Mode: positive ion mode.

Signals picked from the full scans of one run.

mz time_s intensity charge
464.8 1922 2.1e5 -
449.9 1928 3.0e5 -
543.1 1931 1.8e5 -
612.9 1946 2.0e5 -
601.3 1949 3.3e5 -
900.1 1958 2.3e5 1
613.8 1975 1.8e5 -
464.0 1978 2.9e5 -
899.5 1981 3.3e5 1
899.3 1987 2.3e5 -
432.4 1990 1.9e5 -
465.0 1993 2.0e5 -
472.3 2010 2.1e5 -
438.0 2010 2.0e5 -
455.9 2013 2.3e5 -
561.5 2013 1.9e5 -
743.8 2016 3.9e5 1
470.2 2019 2.8e5 -
911.5 2019 2.3e5 -
471.1 2025 2.2e5 -
450.2 2031 2.9e5 -
910.5 2034 3.0e5 -
583.7 2037 2.6e5 -
629.6 2037 2.3e5 -
613.9 2040 2.0e5 -
492.7 2040 1.9e5 -
911.1 2043 2.0e5 -
478.5 2048 2.8e5 -
623.1 2051 3.5e5 1
464.7 2051 1.9e5 -
374.9 2051 1.9e5 -
568.8 2054 2.4e5 1
597.6 2054 2.2e5 -
375.7 2057 2.1e5 -
460.3 2057 2.1e5 -
638.3 2062 2.8e5 -
597.1 2062 2.3e5 1
637.6 2065 4.2e5 -
637.4 2068 3.9e5 -
623.3 2077 4.0e5 -
609.6 2077 2.8e5 -
1140.8 2077 1.9e5 1
468.6 2080 2.7e5 1
704.3 2086 2.0e5 -
1037.8 2097 2.3e5 1
709.4 2103 2.4e5 -
473.6 2123 2.1e5 -
460.7 2126 2.2e5 -
540.3 2135 2.0e5 -
416.7 2165 2.4e5 -
457.7 2165 1.9e5 -
518.4 2170 2.6e5 -
450.2 2170 2.3e5 -
555.8 2173 2.1e5 -
426.0 2176 1.9e5 -
371.0 2176 1.9e5 -
501.1 2179 2.1e5 -
543.1 2179 1.9e5 1
361.0 2179 1.8e5 -
683.7 2179 1.8e5 -
515.8 2185 4.0e5 -
570.8 2185 3.4e5 -
424.8 2185 2.3e5 -
398.1 2185 2.2e5 -
672.6 2187 3.3e5 -
433.0 2187 2.9e5 -
506.8 2187 2.1e5 -
458.3 2190 2.3e5 -
528.6 2190 1.9e5 -
541.4 2193 2.3e5 -
515.0 2193 2.3e5 -
481.8 2193 2.2e5 -
537.3 2196 2.1e5 -
516.9 2196 2.0e5 -
481.2 2202 2.7e5 -
556.2 2204 2.4e5 -
516.3 2207 2.8e5 -
450.7 2207 2.3e5 -
450.2 2210 2.6e5 -
600.7 2210 2.0e5 -
637.9 2213 1.9e5 -
556.8 2221 2.0e5 -
457.5 2221 2.0e5 -
449.7 2223 2.5e5 -
487.9 2226 2.2e5 -
579.7 2226 2.1e5 -
637.6 2229 2.7e5 -
523.0 2229 2.0e5 -
435.0 2229 1.9e5 -
468.0 2229 1.9e5 -
482.8 2232 2.8e5 -
594.4 2232 2.5e5 -
375.2 2232 2.3e5 -
500.0 2232 1.9e5 -
433.4 2232 1.8e5 -
441.8 2235 1.9e5 -
479.2 2244 2.5e5 -
449.0 2244 2.5e5 -
497.2 2244 2.2e5 -
553.1 2244 1.9e5 -
477.9 2247 4.1e5 -
383.1 2249 3.3e5 -
623.4 2249 2.0e5 1
423.7 2255 2.9e5 -
555.9 2259 3.8e5 -
460.7 2259 3.2e5 -
455.6 2259 2.8e5 -
515.7 2259 2.5e5 -
484.9 2262 2.0e5 -
467.7 2265 3.2e5 -
461.9 2265 2.0e5 -
563.2 2265 1.9e5 -
447.7 2268 2.1e5 -
376.0 2268 2.0e5 -
556.5 2274 2.5e5 -
488.2 2277 2.1e5 -
622.9 2277 2.0e5 -
500.9 2277 1.8e5 -
856.6 2280 2.3e5 -
522.3 2280 2.2e5 -
464.9 2280 2.1e5 -
598.8 2283 2.2e5 1
631.1 2288 3.0e5 -
464.1 2293 2.8e5 -
523.0 2293 1.9e5 -
465.9 2296 2.4e5 -
538.1 2296 1.9e5 -
630.9 2298 2.9e5 -
457.3 2301 3.1e5 -
430.8 2301 2.8e5 -
440.0 2301 2.0e5 -
455.3 2304 2.3e5 -
458.2 2304 2.0e5 -
465.5 2307 3.8e5 -
450.3 2307 3.6e5 -
631.6 2307 2.4e5 -
486.0 2309 2.6e5 -
538.5 2309 2.0e5 -
599.0 2312 2.2e5 -
486.7 2315 2.4e5 -
648.6 2315 2.0e5 -
430.7 2326 3.1e5 -
450.6 2329 3.2e5 -
375.5 2329 2.8e5 -
465.1 2331 2.0e5 -
563.0 2334 2.2e5 -
513.0 2337 2.0e5 -
446.0 2342 1.9e5 -
681.0 2345 2.6e5 -
462.9 2345 2.4e5 -
447.1 2348 2.1e5 -
692.2 2348 1.9e5 1
459.4 2351 2.0e5 -
605.8 2351 1.9e5 1
442.8 2356 3.7e5 -
470.3 2356 2.4e5 -
691.4 2356 2.2e5 -
595.6 2356 2.1e5 -
472.2 2356 2.0e5 -
529.8 2356 2.0e5 -
371.9 2359 2.0e5 -
528.8 2362 2.4e5 -
492.1 2362 2.2e5 -
456.2 2362 2.0e5 -
369.8 2362 2.0e5 -
804.1 2362 1.9e5 -
515.5 2365 1.9e5 -
870.6 2367 3.9e5 -
455.0 2367 3.8e5 -
529.2 2367 3.1e5 -
584.5 2370 2.6e5 -
506.4 2370 2.0e5 -
410.0 2373 2.1e5 -
371.3 2373 1.9e5 -
483.7 2376 2.5e5 -
595.9 2376 2.3e5 -
536.1 2376 2.0e5 -
451.9 2379 3.3e5 -
412.3 2379 3.0e5 -
527.7 2379 2.6e5 -
499.9 2379 2.5e5 -
366.0 2379 2.2e5 -
609.9 2379 2.0e5 -
428.6 2379 1.9e5 -
508.4 2379 1.9e5 -
466.9 2379 1.8e5 -
454.3 2381 3.2e5 -
413.0 2381 3.0e5 1
443.8 2381 2.8e5 -
429.3 2381 2.2e5 -
438.9 2381 2.1e5 -
457.8 2381 2.1e5 -
490.4 2381 2.0e5 -
543.2 2381 1.9e5 -
564.0 2381 1.9e5 -
458.9 2384 3.1e5 -
478.7 2384 2.5e5 -
567.6 2384 2.5e5 -
871.7 2384 2.3e5 1
459.9 2384 2.2e5 -
